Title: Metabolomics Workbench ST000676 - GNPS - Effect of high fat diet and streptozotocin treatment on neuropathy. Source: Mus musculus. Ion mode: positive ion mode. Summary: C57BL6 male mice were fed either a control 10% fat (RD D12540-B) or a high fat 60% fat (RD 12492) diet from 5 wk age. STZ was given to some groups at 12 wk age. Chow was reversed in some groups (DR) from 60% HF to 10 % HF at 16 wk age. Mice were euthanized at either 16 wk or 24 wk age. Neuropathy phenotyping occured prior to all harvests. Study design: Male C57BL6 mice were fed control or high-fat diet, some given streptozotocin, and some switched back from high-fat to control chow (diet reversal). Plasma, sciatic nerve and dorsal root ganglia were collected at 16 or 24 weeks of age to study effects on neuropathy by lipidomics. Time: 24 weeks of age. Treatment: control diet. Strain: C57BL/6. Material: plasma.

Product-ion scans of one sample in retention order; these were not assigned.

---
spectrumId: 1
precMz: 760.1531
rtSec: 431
ions:
  185.0760: 6
  184.0727: 100

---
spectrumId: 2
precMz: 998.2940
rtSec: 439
ions:
  998.2949: 100
  995.0695: 1
  981.7167: 1
  963.2812: 7
  963.2301: 5
  810.6381: 3
  810.6039: 9
  810.5789: 4
  751.5069: 1
  720.5534: 21
  579.5390: 21
  519.1273: 3
  503.1212: 2
  503.1015: 3
  445.1204: 13
  429.0917: 13
  371.1009: 16
  355.0693: 13
  341.0143: 2
  295.1065: 1
  281.0517: 3
  267.0038: 1

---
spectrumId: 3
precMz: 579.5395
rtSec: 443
ions:
  579.5347: 100
  301.1414: 65

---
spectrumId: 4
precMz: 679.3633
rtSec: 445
ions:
  679.3654: 100
  662.4648: 4
  661.5548: 1
  661.5209: 1
  644.5479: 1
  619.1885: 14
  618.1814: 2
  581.5468: 9
  579.5427: 1
  579.5215: 1
  564.5204: 1
  560.2053: 1
  369.3427: 1
  311.1884: 1
  59.0627: 5

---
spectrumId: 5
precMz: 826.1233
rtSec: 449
ions:
  826.1232: 100
  821.6968: 5
  815.6531: 34
  815.6235: 25
  815.5862: 6
  814.6782: 20
  814.6354: 64
  810.6005: 9
  778.5268: 8
  777.5532: 9
  777.5223: 9
  767.5312: 14
  767.4822: 5
  766.5396: 7
  746.5859: 5
  654.5536: 14
  653.5559: 6
  643.5493: 8
  641.5405: 5
  185.0826: 9
  184.0731: 97
  146.9761: 4

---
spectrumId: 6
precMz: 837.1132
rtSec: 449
ions:
  837.1137: 39
  834.9532: 4
  827.6508: 4
  822.6474: 3
  821.6523: 4
  814.6400: 4
  779.6104: 3
  779.5739: 4
  778.5507: 100
  777.5404: 72
  654.5555: 54
  653.5522: 57
  632.5693: 17
  631.5641: 15
  184.0753: 10
  146.9811: 11

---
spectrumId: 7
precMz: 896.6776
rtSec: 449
ions:
  896.6744: 41
  838.6337: 100
  836.6115: 4
  184.0721: 6

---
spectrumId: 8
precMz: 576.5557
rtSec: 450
ions:
  576.5572: 100
  559.4573: 1
  558.5880: 1
  391.3607: 1
  377.3211: 4
  363.3062: 1
  281.1706: 2
  280.1682: 2
  279.1642: 1
  264.2648: 1
  205.0876: 1
  195.1248: 17
  177.1143: 1
  151.0969: 1
  150.0256: 1
  149.0247: 2
  133.0854: 3
  89.0619: 2

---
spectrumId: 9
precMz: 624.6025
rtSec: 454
ions:
  624.6100: 100
  607.6010: 4
  607.5366: 2
  607.5245: 3
  606.5938: 3
  589.5786: 2
  547.4686: 3
  537.5244: 3
  431.3985: 2
  369.3663: 2
  369.3487: 1
  353.2770: 2
  309.2739: 1
  301.1472: 2
  301.1318: 2
  295.2230: 1
  282.2775: 1
  281.0565: 2
  277.2175: 2
  221.0906: 2
  88.1134: 4
  59.0632: 6

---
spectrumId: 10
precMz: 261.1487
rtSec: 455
ions:
  226.1180: 11
  201.0270: 15
  184.1039: 39
  141.0096: 17
  140.0054: 59
  124.0841: 8
  107.0681: 22
  98.9746: 100
  71.0518: 6

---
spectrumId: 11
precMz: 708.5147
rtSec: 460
ions:
  708.5121: 100
  667.2311: 2
  663.4545: 35
  651.2200: 1
  607.4186: 4
  607.3871: 15
  593.5255: 3
  567.5632: 9
  566.5682: 1
  565.5654: 2
  551.3293: 8
  495.2809: 5
  495.2600: 4
  439.1986: 2
  430.2423: 1

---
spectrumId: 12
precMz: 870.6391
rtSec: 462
ions:
  870.6447: 100
  814.6500: 1
  814.6281: 1
  813.6835: 3
  812.6158: 15
  811.6102: 1
  811.5712: 14
  810.6584: 22
  809.6509: 2
  751.6133: 2
  751.5828: 1
  687.5814: 5
  184.0750: 2

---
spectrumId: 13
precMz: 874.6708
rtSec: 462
ions:
  874.6799: 100
  844.6460: 2
  816.6620: 51
  815.6975: 3
  787.6740: 10
  184.0736: 12

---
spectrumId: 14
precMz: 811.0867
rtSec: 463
ions:
  752.6003: 5
  752.5757: 4
  751.5842: 100
  750.5692: 5
  627.5867: 57
  626.5867: 10
  184.0710: 7

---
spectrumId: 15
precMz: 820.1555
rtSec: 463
ions:
  820.1521: 100
  813.6439: 1
  804.5987: 1
  802.6762: 1
  791.1187: 1
  790.6163: 7
  766.5383: 2
  762.5981: 4
  761.6295: 3
  761.5986: 1
  760.6443: 2
  760.6234: 3
  636.6313: 2
  631.6252: 2
  630.6152: 2
  613.6261: 1
  605.6188: 2
  604.6216: 1
  364.3588: 1
  186.0795: 1
  185.0709: 1
  184.0716: 5

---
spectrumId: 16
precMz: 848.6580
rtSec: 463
ions:
  848.6599: 100
  790.6354: 72
  184.0720: 15

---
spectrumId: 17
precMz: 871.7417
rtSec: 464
ions:
  871.7397: 18
  813.6866: 100
  184.0727: 13

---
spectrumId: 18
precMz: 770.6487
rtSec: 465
ions:
  770.6436: 100
  752.6436: 41
  629.5969: 4
  608.6136: 2
  590.5894: 15
  572.5854: 5
  250.2516: 7
  236.2387: 1
  184.0725: 8

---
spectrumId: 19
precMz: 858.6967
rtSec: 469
ions:
  858.7057: 39
  800.6559: 100
  696.6541: 7
  184.0720: 7

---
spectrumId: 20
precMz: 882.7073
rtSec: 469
ions:
  824.6533: 100
  824.5543: 6
  184.0703: 6

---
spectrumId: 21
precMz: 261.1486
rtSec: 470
ions:
  226.1403: 30
  220.0616: 45
  202.0996: 58
  200.0602: 57
  174.1098: 13
  160.0012: 38
  159.0016: 51
  99.9782: 96
  98.9748: 100

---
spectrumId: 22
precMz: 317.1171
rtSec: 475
ions:
  317.1167: 100
  282.2179: 4
  256.9688: 4
  256.9549: 5
  240.1213: 4
  102.0913: 2
  88.1135: 3
  71.0552: 2

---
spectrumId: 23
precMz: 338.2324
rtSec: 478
ions:
  321.3287: 4
  321.3075: 4
  321.2594: 5
  280.0988: 3
  149.0243: 3
  60.0824: 19
  60.0661: 13
  59.0626: 100

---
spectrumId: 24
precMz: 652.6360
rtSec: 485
ions:
  652.6341: 100
  634.6141: 12
  617.5610: 1
  616.6090: 2
  594.5812: 1
  576.5759: 1
  575.5172: 1
  565.5847: 1
  547.4705: 1
  381.3000: 2
  379.2846: 1
  374.3363: 1
  369.3483: 1
  355.2823: 1
  304.2879: 1
  301.1417: 2
  286.2721: 1
  282.2827: 1
  268.2665: 1
  264.2706: 1
  88.1132: 2
  59.0625: 6

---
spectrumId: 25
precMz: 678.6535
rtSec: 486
ions:
  678.6530: 100
  661.6678: 1
  661.4802: 1
  661.4528: 2
  643.6606: 1
  643.5478: 1
  622.4028: 1
  620.5837: 2
  618.2087: 1
  618.1892: 2
  618.1724: 3
  602.6240: 1
  602.5962: 1
  602.5668: 1
  580.5843: 1
  580.5528: 6
  580.5287: 9
  405.2933: 1
  264.2651: 2
  88.1121: 1
  59.0619: 9

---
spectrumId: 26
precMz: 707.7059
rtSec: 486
ions:
  707.7028: 100
  687.4340: 8
  630.5632: 4
  630.5419: 13
  620.6321: 6
  620.5801: 9
  602.6274: 4
  602.6155: 14
  602.5836: 24
  592.5786: 4
  429.2679: 7
  429.2336: 53
  370.3406: 4
  317.1272: 7
  317.1113: 3
  88.1109: 30

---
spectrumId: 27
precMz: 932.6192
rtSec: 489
ions:
  932.6255: 100
  896.5750: 1
  876.5487: 28
  872.5874: 2
  850.6804: 2
  850.6646: 2
  820.5125: 5
  820.4735: 9
  791.6249: 1
  764.4174: 7
  714.4559: 2
  714.4204: 1
  658.3816: 2
  367.2625: 1
  311.2050: 7
  255.1400: 12
  219.1733: 32
  199.0759: 4

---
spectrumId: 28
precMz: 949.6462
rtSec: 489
ions:
  949.6427: 100
  946.6392: 1
  932.6182: 16
  889.6221: 1
  876.5583: 16
  820.4901: 9
  764.4277: 5
  714.4669: 1
  714.4376: 1
  708.3748: 1
  671.6140: 1
  669.5800: 1
  658.4040: 1
  658.3695: 1
  614.3376: 1
  559.4901: 1
  510.2899: 1
  311.2027: 5
  255.1385: 6
  219.1733: 17
  199.0756: 2

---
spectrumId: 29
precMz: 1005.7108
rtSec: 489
ions:
  1005.7079: 100
  1002.4983: 1
  988.6854: 3
  932.6224: 20
  876.5561: 14
  820.4971: 7
  764.4368: 3
  714.4451: 1
  658.3856: 1
  423.3261: 3
  367.2610: 3
  311.2010: 14
  255.1371: 7
  219.1731: 8
  199.0745: 2

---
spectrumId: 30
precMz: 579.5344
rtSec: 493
ions:
  579.5354: 11
  301.1424: 100

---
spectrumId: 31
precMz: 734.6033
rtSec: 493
ions:
  734.6005: 100
  674.2357: 5
  674.2055: 2
  617.1671: 2
  616.1874: 36
  593.5916: 71
  369.3517: 8
  184.0727: 8

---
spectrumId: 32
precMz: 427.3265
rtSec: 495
ions:
  427.3311: 100
  418.3356: 13
  418.3179: 10
  383.1939: 13
  344.9870: 18
  341.1215: 1
  315.2548: 5
  297.2580: 10
  264.2675: 8
  222.0222: 7
  185.1186: 15
  184.0773: 5
  162.9451: 8
  135.1148: 2
  105.0283: 13
  71.0900: 2

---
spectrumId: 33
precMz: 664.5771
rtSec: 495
ions:
  647.5811: 11
  647.5478: 35
  646.6133: 26
  646.5603: 4
  629.5486: 100
  628.6274: 5
  608.4321: 5
  608.3991: 55
  607.4034: 13
  552.3311: 44
  551.3380: 17
  496.2662: 42
  495.2601: 14
  440.2049: 10
  439.1961: 5
  367.3230: 24
  365.3094: 25
  339.2897: 51
  337.2785: 20
  337.2599: 4
  265.2571: 3
  264.2633: 4

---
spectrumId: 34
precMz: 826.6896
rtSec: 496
ions:
  816.7160: 4
  815.7007: 100
  808.7095: 4
  778.6118: 22
  654.6210: 4
  654.5878: 3
  548.5193: 10
  548.4916: 3
  475.4134: 9
  279.1618: 7
  184.0739: 22

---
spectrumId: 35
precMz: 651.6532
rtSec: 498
ions:
  651.6545: 100
  633.6530: 1
  633.6034: 2
  619.6004: 1
  616.6177: 1
  593.6101: 5
  413.2573: 1
  373.3283: 2
  372.3266: 1
  310.2958: 1
  302.1419: 1
  261.1139: 3
  88.1096: 1
  59.0619: 6

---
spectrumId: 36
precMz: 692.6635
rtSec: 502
ions:
  692.6578: 30
  414.2702: 100
  413.2662: 68
  302.1438: 19
  301.1411: 29

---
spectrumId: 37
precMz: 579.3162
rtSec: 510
ions:
  301.1411: 100

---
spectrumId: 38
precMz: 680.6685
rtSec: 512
ions:
  680.6677: 100
  663.4538: 50
  607.3917: 13
  604.6050: 3
  551.3307: 9
  495.2660: 6
  59.0624: 11

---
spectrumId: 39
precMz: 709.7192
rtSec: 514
ions:
  709.7204: 100
  692.5002: 5
  692.4260: 3
  632.6171: 2
  622.6131: 8
  607.4028: 1
  604.6201: 7
  604.5980: 4
  594.5238: 4
  431.2431: 2
  430.2589: 1
  264.2788: 1
  264.2625: 1
  89.1165: 1
  88.1124: 17
  59.0610: 1

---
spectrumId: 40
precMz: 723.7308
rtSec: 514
ions:
  688.5761: 22
  663.4715: 3
  370.3565: 100
  369.3511: 73
  320.2247: 6
  319.2249: 10

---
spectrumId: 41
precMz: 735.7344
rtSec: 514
ions:
  735.7323: 100
  700.6357: 1
  648.6295: 5
  630.6364: 5
  630.6155: 9
  610.2480: 2
  409.3783: 1
  351.2293: 1
  282.2775: 1
  264.2706: 2
  184.0768: 2
  88.1132: 17

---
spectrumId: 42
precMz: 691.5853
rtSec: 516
ions:
  691.5845: 28
  413.2664: 100
  301.1409: 32

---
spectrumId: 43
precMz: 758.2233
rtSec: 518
ions:
  758.2208: 100
  741.1940: 1
  503.1085: 9
  429.0904: 7
  415.0379: 4
  355.0707: 4
  341.0201: 5
  326.9673: 1
  295.1059: 1
  281.0511: 11
  221.0829: 2
  207.0282: 1
  184.0732: 12
  147.0662: 1

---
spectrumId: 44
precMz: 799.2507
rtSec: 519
ions:
  799.2494: 100
  796.7075: 2
  768.8906: 1
  763.4241: 1
  756.5112: 1
  755.4828: 1
  739.4365: 3
  739.1008: 2
  737.4747: 3
  737.4459: 5
  408.3195: 2
  392.2886: 26
  391.2869: 30
  280.1616: 4
  279.1597: 4
  261.1528: 2
  184.0720: 5
  167.0341: 4
  150.0267: 2
  149.0212: 11
  113.1322: 2
  59.0617: 7

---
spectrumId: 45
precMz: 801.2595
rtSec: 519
ions:
  798.6946: 6
  784.5430: 20
  784.5083: 26
  771.2720: 6
  739.1334: 4
  728.4493: 6
  723.1640: 6
  700.4957: 5
  697.1656: 4
  660.6492: 10
  660.6203: 5
  413.2597: 4
  392.2858: 15
  280.1638: 4
  219.1956: 4
  219.1744: 100
  184.0714: 25
  139.1271: 5
  59.0620: 10

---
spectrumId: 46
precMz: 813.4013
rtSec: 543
ions:
  813.4078: 100
  711.3798: 25
  710.3855: 1
  709.3836: 2
  184.0723: 4

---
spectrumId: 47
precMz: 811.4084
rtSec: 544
ions:
  811.4113: 100
  709.3822: 28
  184.0731: 4

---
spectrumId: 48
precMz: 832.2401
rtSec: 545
ions:
  832.2427: 100
  815.2162: 1
  773.5162: 3
  649.5232: 3
  577.1335: 1
  503.1081: 3
  489.0460: 1
  429.3243: 1
  429.0893: 3
  415.0412: 2
  400.9840: 1
  369.3544: 1
  369.1218: 1
  355.0714: 16
  341.0203: 2
  295.1018: 1
  281.0508: 5
  267.0010: 1
  221.0845: 3
  207.0315: 1
  184.0745: 2

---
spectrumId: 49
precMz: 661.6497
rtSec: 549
ions:
  661.6492: 15
  626.6144: 100
  383.1455: 4
  360.3535: 6
  346.3383: 7
  301.1404: 17
  293.2070: 3

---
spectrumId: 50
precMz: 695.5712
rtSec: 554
ions:
  695.5737: 65
  580.5389: 100
  369.3520: 12

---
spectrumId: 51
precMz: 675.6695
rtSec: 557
ions:
  675.6677: 9
  658.6415: 8
  642.6716: 6
  642.4833: 7
  642.2917: 11
  642.0923: 8
  641.6914: 5
  640.6299: 100
  638.5923: 4
  360.3524: 34

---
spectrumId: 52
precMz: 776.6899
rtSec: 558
ions:
  776.6890: 53
  759.7270: 12
  680.6362: 3
  680.6104: 4
  675.6703: 29
  658.6395: 4
  640.6294: 100
  369.3609: 5
  360.3498: 10
  119.0256: 8
  88.1125: 4

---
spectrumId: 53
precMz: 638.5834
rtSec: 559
ions:
  621.3126: 100
  620.6698: 7
  620.6088: 12
  565.2472: 14
  509.1849: 17
  453.1264: 5
  370.3493: 6
  339.3005: 7
  314.2809: 5
  271.2057: 4

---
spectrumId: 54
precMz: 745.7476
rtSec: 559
ions:
  745.7441: 100
  743.4464: 2
  685.6354: 2
  88.1120: 45
  88.0770: 3

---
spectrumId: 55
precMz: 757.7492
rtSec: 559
ions:
  757.7448: 100
  697.5857: 75
  696.5872: 2
  367.2479: 5
  338.2454: 14
  337.2443: 16
  184.0747: 3
  100.1115: 20

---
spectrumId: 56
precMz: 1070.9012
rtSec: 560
ions:
  1070.9016: 100
  680.6224: 88
  413.2665: 77

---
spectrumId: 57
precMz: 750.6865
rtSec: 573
ions:
  750.6767: 100
  715.5788: 3
  88.1120: 39

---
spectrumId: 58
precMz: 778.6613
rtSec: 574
ions:
  778.6572: 100
  761.6367: 17
  760.6450: 3
  743.6215: 91
  731.5884: 3
  725.6159: 8
  713.5820: 3
  491.3420: 6
  489.3210: 3
  473.3309: 23
  461.2953: 5
  237.0429: 5
  221.0480: 13

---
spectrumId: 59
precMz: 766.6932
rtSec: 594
ions:
  766.6980: 100
  749.5097: 3
  748.7765: 2
  748.7372: 3
  706.5939: 1
  625.5170: 1
  605.5356: 1
  581.5458: 2
  579.5413: 1
  577.5281: 8
  551.5195: 3
  551.4944: 1
  549.4887: 10
  523.4728: 4
  521.4938: 1
  521.4554: 11
  507.4388: 1
  495.4383: 8
  493.4275: 15
  467.4148: 12
  465.3985: 2
  102.1264: 2

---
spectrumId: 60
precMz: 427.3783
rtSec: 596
ions:
  427.3830: 100
  410.4150: 9
  410.3078: 5
  383.1847: 64
  344.9928: 26
  344.9761: 13
  341.1242: 9
  315.2471: 25
  301.1411: 24
  262.9867: 23
  185.1174: 83
  167.1120: 9
  149.0123: 28
  139.1066: 12
  121.0977: 8
  105.0312: 28
  88.1136: 20
  62.9806: 4
  59.0621: 5

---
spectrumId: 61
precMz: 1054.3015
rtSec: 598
ions:
  1054.3038: 100
  1037.3064: 1
  1037.2699: 1
  849.7179: 1
  770.6537: 1
  577.1281: 1
  503.1110: 4
  429.0893: 6
  369.1103: 1
  355.0704: 10
  341.0175: 1
  295.1005: 1
  281.0493: 3
  221.0831: 2
  185.0753: 1
  184.0717: 4

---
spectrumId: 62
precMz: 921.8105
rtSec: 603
ions:
  918.8335: 9
  904.7524: 97
  886.7392: 9
  650.5180: 10
  626.5228: 12
  625.5223: 6
  624.5093: 56
  623.5042: 31
  622.4946: 39
  621.4907: 17
  602.5243: 100
  601.5211: 58
  600.5096: 77
  599.5062: 43
  598.4940: 7
  576.5080: 9
  574.4920: 14
  573.4909: 9
  339.2917: 7
  338.2773: 6
  337.2751: 11
  285.2215: 6

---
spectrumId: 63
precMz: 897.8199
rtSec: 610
ions:
  894.9146: 7
  880.7496: 100
  862.7376: 12
  626.5240: 45
  625.5190: 21
  624.5093: 31
  623.5052: 14
  604.5404: 13
  602.5244: 41
  601.5200: 22
  600.5086: 47
  599.5060: 24
  598.4930: 56
  597.4889: 28
  576.5076: 100
  575.5043: 58
  574.4932: 25
  573.4889: 16
  550.4907: 16
  549.4869: 10
  339.2915: 7
  287.2369: 8
